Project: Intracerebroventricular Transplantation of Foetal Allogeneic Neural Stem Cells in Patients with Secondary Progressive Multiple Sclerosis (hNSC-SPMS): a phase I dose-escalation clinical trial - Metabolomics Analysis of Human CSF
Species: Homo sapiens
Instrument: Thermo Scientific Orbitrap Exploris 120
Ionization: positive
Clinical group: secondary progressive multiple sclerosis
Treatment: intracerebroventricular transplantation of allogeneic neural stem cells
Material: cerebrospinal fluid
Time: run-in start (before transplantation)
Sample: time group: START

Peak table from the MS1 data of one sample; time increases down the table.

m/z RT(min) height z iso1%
465.2801 2.39 1.1e5 - -
608.8773 2.39 5.2e4 - -
113.0711 2.40 6.3e5 - -
124.0871 2.40 4.6e5 - -
85.0762 2.40 3.4e5 - -
365.1360 2.40 3.3e5 1 21
83.0605 2.40 2.3e5 - -
427.0679 2.40 2.0e5 - -
87.0918 2.40 2.0e5 - -
126.1027 2.40 1.2e5 - -
101.0713 2.40 6.0e4 - -
108.0684 2.40 5.2e4 - -
80.9479 2.40 4.7e4 - -
242.5325 2.40 4.6e4 - -
406.9528 2.40 4.3e4 - -
298.0820 2.40 5.8e5 1 10
430.9138 2.40 5.6e5 1 8
135.0030 2.40 4.6e5 - -
443.0313 2.40 4.1e5 1 30
149.0449 2.40 4.0e5 - -
850.5549 2.40 3.8e5 - -
294.9390 2.40 3.6e5 - -
415.0871 2.40 3.3e5 - -
190.0714 2.40 3.3e5 - -
270.9778 2.40 3.3e5 - -
834.5993 2.40 3.2e5 1 57
498.9015 2.40 2.9e5 1 10
741.1958 2.40 2.2e5 - -
433.0756 2.40 2.0e5 - -
877.5742 2.40 1.4e5 1 36
766.5727 2.40 1.3e5 1 44
465.0132 2.40 1.2e5 1 24
768.5889 2.40 1.0e5 1 37
792.5886 2.40 9.5e4 - -
833.6512 2.40 9.2e4 1 66
818.6043 2.40 8.7e4 1 65
396.0702 2.40 8.5e4 - -
835.6677 2.40 7.6e4 1 60
82.0481 2.40 7.3e4 - -
756.5521 2.40 7.1e4 - -
168.0550 2.40 6.9e4 - -
95.0605 2.40 6.8e4 - -
393.1056 2.40 6.5e4 - -
420.8851 2.40 6.4e4 - -
794.6052 2.40 6.1e4 - -
807.6356 2.40 6.1e4 1 44
322.2716 2.40 5.6e4 - -
474.9403 2.40 5.6e4 - -
944.5580 2.40 5.2e4 1 60
218.9197 2.40 5.2e4 - -
132.9873 2.40 5.0e4 - -
852.5625 2.40 4.5e4 - -
919.5452 2.40 4.5e4 - -
431.1337 2.40 4.3e4 - -
406.1385 2.41 4.7e5 1 26
463.2644 2.41 2.6e5 - -
445.2564 2.41 9.5e4 - -
634.8764 2.41 8.6e4 - -
357.2614 2.41 5.9e4 - -
313.2351 2.41 5.8e4 - -
150.0444 2.41 5.8e4 - -
770.8517 2.41 4.6e4 - -
355.2844 2.41 6.6e5 - -
373.2948 2.41 2.4e5 - -
390.3216 2.41 1.7e5 - -
407.1014 2.41 1.3e5 - -
383.2041 2.42 4.6e5 1 26
367.2458 2.42 8.1e4 - -
239.0950 2.42 3.0e5 - -
547.0591 2.43 1.3e5 - -
150.1277 2.43 5.9e4 - -
637.1092 2.43 5.8e5 1 56
845.1135 2.43 1.0e5 - -
308.0258 2.44 3.5e5 - -
717.2299 2.44 1.3e5 - -
723.1435 2.44 7.1e5 - -
315.0930 2.44 6.3e5 - -
359.0286 2.44 4.5e5 - -
733.2429 2.44 4.4e5 - -
729.2298 2.44 4.1e5 - -
322.0778 2.44 3.1e5 - -
694.1436 2.44 1.8e5 - -
249.0586 2.44 1.3e5 - -
207.0317 2.44 1.2e5 - -
79.0291 2.44 1.2e5 - -
316.0924 2.44 1.1e5 - -
224.0633 2.45 7.4e5 - -
728.2293 2.45 5.2e5 - -
725.1414 2.45 4.3e5 1 47
326.3782 2.45 4.1e5 - -
691.1380 2.45 3.3e5 - -
447.1001 2.45 2.7e5 - -
739.1064 2.45 2.6e5 - -
69.0447 2.45 1.4e5 - -
677.1226 2.45 1.3e5 - -
317.0899 2.45 1.2e5 - -
217.1047 2.45 1.1e5 - -
299.0617 2.45 6.8e5 - -
299.0793 2.45 5.0e5 - -
778.1548 2.45 4.5e5 - -
740.1072 2.45 2.7e5 1 58
689.1853 2.45 2.4e5 - -
670.1559 2.45 2.4e5 - -
733.1481 2.45 2.2e5 - -
374.0975 2.45 1.9e5 - -
373.0807 2.45 1.6e5 - -
370.0568 2.45 1.6e5 - -
716.2288 2.45 1.6e5 - -
449.1138 2.45 1.2e5 - -
67.0416 2.45 1.1e5 - -
692.1448 2.46 4.5e5 - -
225.0605 2.46 4.2e5 - -
693.1463 2.46 3.3e5 - -
556.1555 2.46 3.1e5 - -
281.0514 2.46 2.7e5 - -
734.2420 2.46 1.9e5 - -
370.5568 2.46 1.5e5 - -
521.1184 2.46 4.8e5 1 35
401.2875 2.46 4.3e5 - -
843.1438 2.46 4.1e5 1 77
264.0903 2.46 1.2e5 - -
687.1847 2.47 6.4e5 1 49
357.2613 2.47 5.2e5 - -
313.2350 2.47 5.0e5 - -
724.1438 2.47 4.8e5 - -
732.1484 2.47 4.2e5 - -
382.0445 2.47 3.6e5 1 35
224.0670 2.47 2.5e5 - -
779.1546 2.47 2.0e5 - -
300.0611 2.47 1.4e5 - -
655.1419 2.47 1.4e5 - -
490.3114 2.47 1.4e5 - -
797.1384 2.47 1.3e5 - -
225.0430 2.47 1.3e5 - -
360.0279 2.47 1.2e5 - -
355.2844 2.47 2.0e5 - -
327.3815 2.47 1.2e5 - -
547.0590 2.47 2.2e5 - -
130.1591 2.47 2.1e5 - -
404.2361 2.48 1.2e5 - -
390.1109 2.48 9.3e4 - -
213.1418 2.48 7.2e4 - -
158.0964 2.48 1.0e5 - -
412.0932 2.49 4.1e5 - -
845.1133 2.49 1.1e5 - -
109.0225 2.49 8.0e4 - -
813.6209 2.49 7.9e4 - -
88.1122 2.49 7.7e4 - -
479.0815 2.49 5.6e4 - -
337.0751 2.49 6.8e4 - -
124.0870 2.50 6.2e5 - -
87.0918 2.50 2.9e5 - -
427.2668 2.50 1.6e5 1 27
101.0711 2.50 1.4e5 - -
100.0759 2.50 7.8e4 - -
125.0711 2.50 7.4e4 - -
119.0857 2.50 6.3e4 - -
127.0867 2.50 4.6e4 - -
105.9537 2.50 3.0e5 - -
523.1828 2.50 1.5e5 - -
912.1974 2.50 8.9e4 1 74
424.2720 2.50 8.0e4 2 47
841.1559 2.50 6.7e4 - -
842.1563 2.50 6.0e4 - -
495.2543 2.50 4.4e4 - -
283.2244 2.51 1.1e5 - -
131.5336 2.51 4.3e4 - -
575.1267 2.52 5.1e4 - -
103.9555 2.52 6.3e5 - -
633.1506 2.52 4.2e5 - -
711.1289 2.52 3.5e5 1 58
413.0905 2.52 2.8e5 - -
628.1952 2.52 2.0e5 1 38
617.1557 2.52 1.5e5 - -
635.1478 2.52 1.4e5 - -
522.1502 2.52 4.4e4 - -
80.0495 2.52 5.9e5 - -
593.1583 2.52 1.2e5 1 50
501.1078 2.52 6.6e4 - -
706.1748 2.52 6.3e4 - -
304.8944 2.52 6.1e4 - -
639.4088 2.52 5.1e4 - -
199.1805 2.52 4.3e4 - -
431.0681 2.53 2.1e5 - -
449.0788 2.53 1.7e5 - -
147.9774 2.53 1.0e5 - -
471.0606 2.53 1.0e5 1 49
123.9645 2.53 7.4e5 - -
612.2002 2.53 2.4e5 1 51
174.1277 2.53 1.8e5 - -
783.1869 2.53 1.3e5 1 48
488.8727 2.53 9.3e4 - -
595.3822 2.53 7.6e4 - -
618.1562 2.53 7.6e4 - -
433.0652 2.53 5.6e4 - -
934.2039 2.53 5.5e4 1 65
783.0691 2.53 5.3e4 - -
551.3558 2.54 9.3e4 1 33
619.1536 2.54 5.3e4 - -
546.4004 2.54 4.4e4 - -
406.9528 2.54 4.2e4 - -
103.9555 2.54 6.3e5 - -
147.9836 2.54 5.9e5 - -
781.1882 2.54 2.8e5 - -
145.9792 2.54 2.3e5 - -
621.0779 2.54 1.1e5 1 51
554.1763 2.54 1.1e5 - -
605.4239 2.54 4.5e4 - -
624.8476 2.54 4.4e4 - -
561.1111 2.55 5.0e5 1 40
303.2530 2.55 3.6e5 - -
285.2425 2.55 2.6e5 - -
507.3295 2.55 1.6e5 1 25
932.2052 2.55 1.3e5 - -
783.1668 2.55 1.0e5 1 70
651.1247 2.55 9.6e4 1 52
556.1556 2.55 5.2e4 - -
437.1935 2.55 4.3e4 - -
538.8681 2.55 4.2e4 - -
463.3033 2.55 2.6e5 1 27
618.1017 2.55 2.0e5 1 54
623.0573 2.55 1.7e5 1 48
691.0446 2.55 1.2e5 - -
776.2325 2.55 1.1e5 1 64
547.3821 2.55 7.3e4 - -
920.1518 2.55 5.5e4 1 67
927.2493 2.55 5.3e4 1 72
427.2205 2.55 4.9e4 - -
516.8545 2.55 4.9e4 - -
105.9537 2.56 3.3e5 - -
419.2770 2.56 2.7e5 1 27
782.1889 2.56 1.9e5 - -
688.1620 2.56 1.0e5 1 68
396.2802 2.56 5.1e4 - -
375.2506 2.56 2.3e5 - -
363.2507 2.56 2.0e5 1 18
145.9792 2.56 2.0e5 - -
493.0427 2.56 1.3e5 - -
561.1287 2.56 9.5e4 - -
838.8386 2.56 9.2e4 - -
693.1175 2.56 8.9e4 1 70
503.3558 2.56 7.6e4 - -
523.1828 2.56 6.9e4 - -
450.0784 2.56 6.3e4 - -
373.2949 2.56 4.7e4 - -
498.4003 2.56 4.5e4 - -
563.3589 2.56 4.4e4 - -
539.0484 2.56 1.3e5 - -
632.1538 2.56 8.1e4 - -
638.1095 2.56 7.3e4 1 64
519.3319 2.56 7.0e4 2 58
494.8418 2.56 6.8e4 - -
432.0675 2.56 6.0e4 - -
459.3295 2.57 1.2e5 - -
854.2295 2.57 6.4e4 - -
415.3034 2.58 2.9e5 - -
301.0585 2.58 2.3e5 - -
207.0287 2.58 8.8e4 - -
484.1504 2.58 5.6e5 - -
543.0722 2.58 5.2e5 - -
150.0444 2.58 4.9e5 - -
73.0465 2.58 4.1e5 - -
227.9548 2.58 3.4e5 - -
151.0418 2.58 3.1e5 - -
270.9776 2.58 3.1e5 - -
177.0397 2.58 2.8e5 - -
877.5746 2.58 2.6e5 - -
338.1093 2.58 2.5e5 - -
375.0950 2.58 2.3e5 - -
834.5990 2.58 2.2e5 - -
504.0837 2.58 2.1e5 - -
207.0867 2.58 1.8e5 - -
621.0885 2.58 1.8e5 - -
359.0286 2.58 1.8e5 - -
469.0827 2.58 1.6e5 - -
250.0558 2.58 1.6e5 - -
121.4030 2.58 1.6e5 - -
147.0642 2.58 1.5e5 - -
249.0584 2.58 1.4e5 - -
324.0747 2.58 1.3e5 - -
301.0762 2.58 1.2e5 - -
243.0711 2.58 7.4e4 - -
168.0550 2.59 6.2e5 - -
300.0611 2.59 4.0e5 - -
713.1069 2.59 3.7e5 1 53
508.1891 2.59 3.6e5 1 39
850.5548 2.59 3.2e5 1 46
207.0330 2.59 2.7e5 - -
174.0400 2.59 2.6e5 - -
264.0902 2.59 2.3e5 - -
225.0430 2.59 2.3e5 - -
191.0710 2.59 2.0e5 - -
283.0482 2.59 1.7e5 - -
242.0738 2.59 1.5e5 - -
383.2042 2.59 1.4e5 - -
341.2664 2.59 1.3e5 - -
147.0663 2.59 1.2e5 - -
879.1676 2.59 1.1e5 - -
794.6057 2.59 1.1e5 - -
282.0506 2.59 2.9e5 - -
702.8640 2.59 2.9e5 - -
420.8848 2.59 1.6e5 - -
796.5799 2.59 1.3e5 - -
918.5437 2.59 1.2e5 - -
261.1309 2.59 1.0e5 - -
931.2051 2.60 6.0e5 1 82
917.1533 2.60 4.4e5 1 70
632.1537 2.60 2.8e5 - -
140.0683 2.60 2.4e5 - -
838.8389 2.60 1.4e5 - -
340.3575 2.61 6.1e5 1 28
703.2145 2.61 5.3e5 - -
561.1110 2.61 4.5e5 1 35
303.2531 2.61 3.0e5 - -
285.2424 2.61 2.3e5 - -
283.2244 2.61 2.1e5 - -
425.3239 2.61 1.4e5 - -
453.2928 2.61 1.1e5 2 50
693.4764 2.61 1.0e5 - -
431.0680 2.61 8.3e4 - -
75.0998 2.61 7.3e4 - -
270.2792 2.61 5.9e5 1 23
69.0447 2.61 1.7e5 - -
926.2494 2.61 9.2e4 1 93
556.1557 2.61 9.0e4 1 52
100.1123 2.61 8.3e4 - -
390.1117 2.61 4.5e4 - -
403.2327 2.61 6.5e5 - -
450.8153 2.61 9.4e4 - -
488.8726 2.61 9.2e4 - -
284.3312 2.61 6.5e4 - -
428.8024 2.61 5.5e4 - -
676.8648 2.61 4.5e4 - -
545.0796 2.62 4.9e5 1 34
704.2117 2.62 3.4e5 1 51
540.1243 2.62 2.0e5 1 43
523.0978 2.62 1.1e5 1 37
147.9774 2.62 1.1e5 - -
431.2797 2.62 1.0e5 2 44
311.2194 2.62 8.4e4 - -
688.5210 2.62 7.2e4 - -
723.1434 2.62 7.2e4 1 46
409.2666 2.62 5.1e4 - -
105.9537 2.62 3.5e5 - -
781.1884 2.62 1.3e5 - -
521.1182 2.62 1.1e5 1 33
355.0700 2.63 7.1e5 - -
613.1480 2.63 4.6e5 1 51
711.1282 2.63 2.9e5 1 66
600.4686 2.63 2.6e5 1 37
373.0807 2.63 2.3e5 1 18
145.9792 2.63 2.0e5 - -
657.1119 2.63 1.9e5 - -
649.4504 2.63 1.8e5 1 41
356.0689 2.63 1.6e5 - -
644.4948 2.63 1.3e5 - -
629.0989 2.63 5.4e4 - -
660.2039 2.63 5.3e4 - -
645.0932 2.63 4.4e4 - -
605.4240 2.63 3.5e5 1 33
783.1671 2.63 3.4e5 1 60
554.1763 2.63 1.8e5 1 43
778.2119 2.63 9.5e4 - -
357.0671 2.63 9.3e4 - -
779.2125 2.63 8.3e4 1 76
572.1506 2.63 7.4e4 - -
707.4922 2.63 6.5e4 - -
538.1816 2.63 5.8e4 - -
291.1931 2.63 4.3e4 - -
423.3082 2.64 2.0e5 - -
557.4456 2.64 1.2e5 - -
649.1245 2.64 6.9e4 - -
702.5370 2.64 4.9e4 - -
113.0711 2.64 6.3e5 - -
83.0605 2.64 6.2e5 - -
124.0871 2.64 5.0e5 - -
713.1073 2.64 2.6e5 - -
638.1096 2.64 1.5e5 - -
632.1538 2.64 1.3e5 - -
101.0711 2.64 1.1e5 - -
715.1053 2.64 9.9e4 - -
639.1069 2.64 9.8e4 1 40
593.1579 2.64 8.4e4 1 45
577.1059 2.64 6.8e4 1 29
656.2267 2.64 5.6e4 - -
751.5184 2.64 5.1e4 - -
597.1171 2.64 4.8e4 - -
361.2222 2.64 4.4e4 - -
777.2341 2.64 4.4e4 1 66
165.1135 2.64 4.2e4 - -
700.3142 2.65 3.8e5 1 34
727.2755 2.65 3.8e5 1 33
87.0918 2.65 1.9e5 - -
682.3635 2.65 1.5e5 1 49
795.2629 2.65 1.1e5 1 33
710.3951 2.65 8.7e4 - -
763.1812 2.65 7.2e4 - -
611.1686 2.65 4.8e4 - -
561.3976 2.65 6.9e5 1 28
110.0202 2.65 5.3e5 - -
